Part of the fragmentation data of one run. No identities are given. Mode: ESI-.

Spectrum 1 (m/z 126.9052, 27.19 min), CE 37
- 70.9635 1
- 126.9053 100

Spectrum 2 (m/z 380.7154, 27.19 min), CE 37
- 126.9053 100
- 380.7159 11

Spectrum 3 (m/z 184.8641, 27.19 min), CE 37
- 53.4054 6
- 57.7335 7
- 75.5071 6
- 116.9301 6
- 126.9054 100
- 184.8643 39

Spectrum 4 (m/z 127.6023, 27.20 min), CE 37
- 71.2698 100

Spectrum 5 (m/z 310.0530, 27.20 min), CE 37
- 53.0474 22
- 102.0561 100
- 126.9055 32
- 157.9581 28
- 180.7987 24
- 189.1036 25

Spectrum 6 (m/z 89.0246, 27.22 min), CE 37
- 58.6266 26
- 62.2275 24
- 72.1374 31
- 84.9176 32
- 89.0248 100

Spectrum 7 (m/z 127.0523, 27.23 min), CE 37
- 126.9053 100
- 127.0517 1

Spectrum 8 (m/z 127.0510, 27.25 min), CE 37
- 126.9053 100

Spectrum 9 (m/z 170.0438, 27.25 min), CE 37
- 73.0031 9
- 73.6171 7
- 76.4855 8
- 89.4593 7
- 102.0563 100
- 167.7129 7

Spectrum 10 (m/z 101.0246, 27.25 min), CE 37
- 84.9515 100

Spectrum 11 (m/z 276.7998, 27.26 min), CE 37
- 126.9054 100
- 276.8000 86

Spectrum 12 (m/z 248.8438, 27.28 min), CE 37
- 98.9493 100
- 112.9860 2
- 126.9053 11
- 248.8439 19

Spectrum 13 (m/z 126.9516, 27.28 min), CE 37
- 126.9054 100

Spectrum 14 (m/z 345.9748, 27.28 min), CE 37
- 56.7562 24
- 61.0784 23
- 63.7457 23
- 94.8318 22
- 100.9463 100
- 103.2735 23
- 112.4854 22
- 200.0670 26

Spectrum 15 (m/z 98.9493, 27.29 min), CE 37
- 71.8793 1
- 82.9544 4
- 98.9493 100

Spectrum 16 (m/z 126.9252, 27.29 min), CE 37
- 126.9053 100
- 127.0498 1

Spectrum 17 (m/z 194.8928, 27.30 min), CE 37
- 126.9052 100
- 194.8935 3

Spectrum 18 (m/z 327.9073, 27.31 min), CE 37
- 126.9052 100

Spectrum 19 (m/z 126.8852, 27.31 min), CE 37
- 126.9053 100

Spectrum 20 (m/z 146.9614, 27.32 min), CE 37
- 52.5731 32
- 64.5477 31
- 66.2257 33
- 71.6039 100
- 71.6074 45
- 73.3997 34
- 93.6459 31
- 123.6921 35

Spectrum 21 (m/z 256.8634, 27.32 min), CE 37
- 72.4046 2
- 126.9054 100

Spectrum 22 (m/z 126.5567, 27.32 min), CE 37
- 126.9052 100
- 127.0493 1

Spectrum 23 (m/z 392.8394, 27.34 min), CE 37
- 55.3847 8
- 55.6079 8
- 62.5314 7
- 69.2492 9
- 76.6017 7
- 97.5162 7
- 115.4776 7
- 126.9053 100
- 156.2393 10
- 256.8630 29
- 365.6199 8

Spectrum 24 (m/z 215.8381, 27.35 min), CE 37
- 57.3665 7
- 62.1016 7
- 65.2167 7
- 68.6691 5
- 70.7030 6
- 72.8224 9
- 73.2572 6
- 123.3932 6
- 126.9056 36
- 215.8382 100

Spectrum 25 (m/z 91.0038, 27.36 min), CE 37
- 52.0030 67
- 54.4871 71
- 56.3344 59
- 56.6738 68
- 72.3733 100

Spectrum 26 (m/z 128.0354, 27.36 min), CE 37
- 52.7593 8
- 62.6152 8
- 67.4312 8
- 71.2215 19
- 71.2255 32
- 106.5701 8
- 112.0312 8
- 128.0356 100

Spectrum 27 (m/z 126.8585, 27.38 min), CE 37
- 126.9053 100
- 127.0496 1

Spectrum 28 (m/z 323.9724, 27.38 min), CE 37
- 126.9054 100
- 142.1016 4
- 251.9502 6
- 278.7502 4
- 322.1563 4

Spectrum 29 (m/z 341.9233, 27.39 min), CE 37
- 72.0935 6
- 98.1849 2
- 103.1408 2
- 106.8147 3
- 107.7040 2
- 121.6576 3
- 126.9053 100
- 185.4184 2
- 282.3827 2
- 302.5339 2
- 302.5751 2

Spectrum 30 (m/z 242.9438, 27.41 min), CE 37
- 83.8719 3
- 94.8773 3
- 96.1029 3
- 118.9668 15
- 127.9994 3
- 128.9972 4
- 146.9617 46
- 174.9566 100
- 186.0788 3

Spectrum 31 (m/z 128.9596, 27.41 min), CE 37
- 53.0324 38
- 71.9186 100
- 71.9219 59
- 115.0693 45

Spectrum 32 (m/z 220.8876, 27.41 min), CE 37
- 61.6670 4
- 67.2912 4
- 85.2338 4
- 86.7157 4
- 95.2315 5
- 98.9491 100
- 120.7291 5
- 147.6052 4

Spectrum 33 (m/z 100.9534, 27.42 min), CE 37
- 84.9514 100

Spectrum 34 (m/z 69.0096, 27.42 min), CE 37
- 51.4836 83
- 51.4887 82
- 51.7854 80
- 54.4346 82
- 55.4183 100
- 57.0252 79
- 57.9248 88
- 58.4120 86
- 58.5181 80
- 59.2483 89
- 60.0684 78
- 61.5329 78
- 62.6691 84
- 63.7614 87

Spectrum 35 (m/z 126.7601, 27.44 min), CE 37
- 126.9051 100
- 127.0493 1

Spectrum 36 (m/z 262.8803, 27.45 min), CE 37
- 64.2383 14
- 86.2830 13
- 126.9051 100
- 135.3605 14
- 196.6395 14

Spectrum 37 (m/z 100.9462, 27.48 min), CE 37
- 84.9514 4
- 100.9463 100

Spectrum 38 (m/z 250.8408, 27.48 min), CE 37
- 100.9463 100
- 126.9053 12
- 250.8404 16

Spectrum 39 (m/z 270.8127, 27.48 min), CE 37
- 126.9053 100

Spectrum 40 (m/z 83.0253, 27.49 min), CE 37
- 58.2980 6
- 74.5284 6
- 83.0252 100

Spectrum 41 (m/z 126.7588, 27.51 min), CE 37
- 126.9053 100

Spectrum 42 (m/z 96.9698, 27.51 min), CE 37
- 65.0045 4
- 78.9592 100
- 96.9698 8

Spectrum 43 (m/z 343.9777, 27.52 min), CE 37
- 66.6074 6
- 69.4216 7
- 72.4106 12
- 85.2786 6
- 98.9493 100
- 111.7147 7
- 112.1749 8
- 127.2920 9
- 140.0402 7
- 158.2206 7
- 166.6509 7

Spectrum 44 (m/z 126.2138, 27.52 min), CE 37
- 72.4933 31
- 108.8741 30
- 126.2146 100

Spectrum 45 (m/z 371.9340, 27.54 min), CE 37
- 126.9053 100

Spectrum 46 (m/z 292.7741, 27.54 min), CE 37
- 54.8282 3
- 71.7399 3
- 72.0827 3
- 74.8297 2
- 121.5111 3
- 126.9052 100
- 292.7738 31

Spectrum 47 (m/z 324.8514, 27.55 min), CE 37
- 126.9053 100
- 174.9568 5
- 202.9078 4
- 256.8638 24
- 266.9487 4

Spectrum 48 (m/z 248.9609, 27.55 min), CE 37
- 98.9493 100
- 126.9053 10

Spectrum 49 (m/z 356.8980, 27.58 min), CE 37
- 108.9960 6
- 115.0640 5
- 126.9053 100
- 185.1114 6
- 263.2767 6

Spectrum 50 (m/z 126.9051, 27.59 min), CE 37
- 126.9054 100

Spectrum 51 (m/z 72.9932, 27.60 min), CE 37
- 66.9287 41
- 72.9932 100

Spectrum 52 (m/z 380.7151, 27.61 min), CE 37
- 126.9053 100
- 380.7156 14

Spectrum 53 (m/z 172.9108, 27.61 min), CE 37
- 57.0754 58
- 75.0090 100
- 136.9868 58

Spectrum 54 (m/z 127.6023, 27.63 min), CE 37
- 54.0250 97
- 78.8905 100

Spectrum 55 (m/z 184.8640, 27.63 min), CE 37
- 126.8208 4
- 126.9052 100
- 146.7176 5
- 170.5647 5
- 184.8638 39

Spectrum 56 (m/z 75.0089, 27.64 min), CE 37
- 72.9933 7
- 75.0089 100

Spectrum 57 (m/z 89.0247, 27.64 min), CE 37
- 53.8771 20
- 71.2672 100
- 77.8386 18
- 78.9623 22
- 89.0249 21

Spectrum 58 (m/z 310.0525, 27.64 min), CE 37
- 63.9440 80
- 102.0563 96
- 170.0440 100
- 174.0775 93

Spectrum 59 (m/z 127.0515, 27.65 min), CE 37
- 126.9053 100

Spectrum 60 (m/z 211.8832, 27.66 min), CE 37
- 103.8809 3
- 119.1118 2
- 126.9053 100
- 211.8835 10

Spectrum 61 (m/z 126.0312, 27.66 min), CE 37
- 54.6237 98
- 66.6879 85
- 71.7768 86
- 78.7564 100

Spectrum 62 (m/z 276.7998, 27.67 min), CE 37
- 126.9053 100
- 276.7999 84

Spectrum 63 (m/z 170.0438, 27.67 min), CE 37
- 55.3176 7
- 58.5523 9
- 72.1399 18
- 83.9906 8
- 102.0560 100

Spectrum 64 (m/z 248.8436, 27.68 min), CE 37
- 98.9493 100
- 126.9055 11
- 248.8440 15

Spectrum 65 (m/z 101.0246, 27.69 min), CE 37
- 84.9513 100

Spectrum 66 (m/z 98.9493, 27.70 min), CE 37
- 82.9543 5
- 98.9493 100

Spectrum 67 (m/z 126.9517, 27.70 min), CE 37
- 126.9053 100
- 127.0489 1

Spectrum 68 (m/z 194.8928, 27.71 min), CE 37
- 126.9054 100
- 194.8931 3

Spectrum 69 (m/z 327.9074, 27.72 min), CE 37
- 126.9054 100

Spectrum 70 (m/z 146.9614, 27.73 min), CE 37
- 53.1347 96
- 112.5736 100

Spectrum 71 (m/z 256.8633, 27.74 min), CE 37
- 72.6684 2
- 126.9053 100

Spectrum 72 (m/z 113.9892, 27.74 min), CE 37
- 52.2464 90
- 74.7094 100
- 108.5204 91

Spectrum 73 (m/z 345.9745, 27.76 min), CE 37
- 53.2046 46
- 61.3095 55
- 70.3465 58
- 70.6592 61
- 72.3975 74
- 72.6446 56
- 97.8928 56
- 100.9465 100
- 113.4120 63

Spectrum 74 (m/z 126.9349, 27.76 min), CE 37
- 126.9053 100

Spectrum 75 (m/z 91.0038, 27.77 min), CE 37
- 72.3965 100

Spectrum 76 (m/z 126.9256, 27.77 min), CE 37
- 126.9053 100
- 127.0494 1

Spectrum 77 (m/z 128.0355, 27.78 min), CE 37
- 52.5347 7
- 55.1665 6
- 55.3632 7
- 71.2253 31
- 80.9449 6
- 97.3837 8
- 128.0355 100

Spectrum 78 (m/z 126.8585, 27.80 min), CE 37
- 126.9053 100
- 127.0495 1

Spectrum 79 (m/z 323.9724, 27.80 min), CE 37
- 57.7526 4
- 68.6089 6
- 106.7621 5
- 126.9056 100
- 251.9503 9
- 262.9946 5

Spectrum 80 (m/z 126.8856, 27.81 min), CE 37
- 126.9054 100
- 127.0499 1

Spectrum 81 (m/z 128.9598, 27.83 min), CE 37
- 60.1423 41
- 71.9201 100
- 80.6173 41
- 81.7781 36
- 84.2688 40

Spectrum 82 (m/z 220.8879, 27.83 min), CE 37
- 55.5982 5
- 74.7990 6
- 91.3709 5
- 98.9493 100
- 104.4021 5
- 118.3423 5
- 129.3406 6
- 131.1880 5
- 194.8270 5

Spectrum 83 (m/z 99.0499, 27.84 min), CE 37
- 82.9544 100

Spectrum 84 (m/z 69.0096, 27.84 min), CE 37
- 50.7293 92
- 63.3760 83
- 63.4076 73
- 65.5991 77
- 69.0095 100

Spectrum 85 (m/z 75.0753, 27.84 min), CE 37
- 72.9932 100

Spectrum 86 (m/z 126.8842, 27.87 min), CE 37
- 126.9053 100

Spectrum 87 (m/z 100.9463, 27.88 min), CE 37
- 84.9513 3
- 100.9463 100

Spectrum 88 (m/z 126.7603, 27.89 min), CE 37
- 126.9052 100

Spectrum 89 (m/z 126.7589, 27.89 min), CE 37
- 126.9053 100
- 127.0496 1

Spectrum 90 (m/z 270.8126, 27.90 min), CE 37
- 126.9053 100

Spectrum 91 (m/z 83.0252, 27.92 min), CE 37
- 58.3999 6
- 60.2542 6
- 72.4042 8
- 83.0252 100

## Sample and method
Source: Mus musculus
Acquired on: Thermo Q Exactive Plus Orbitrap
Time: 60 min after glutamine
Genotype: GLS2 knockout
Treatment: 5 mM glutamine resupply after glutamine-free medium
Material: primary hepatocytes
Sample: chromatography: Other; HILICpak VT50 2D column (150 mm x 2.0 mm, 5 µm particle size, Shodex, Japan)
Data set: GLS2KO vs WT mouse hepatocytes
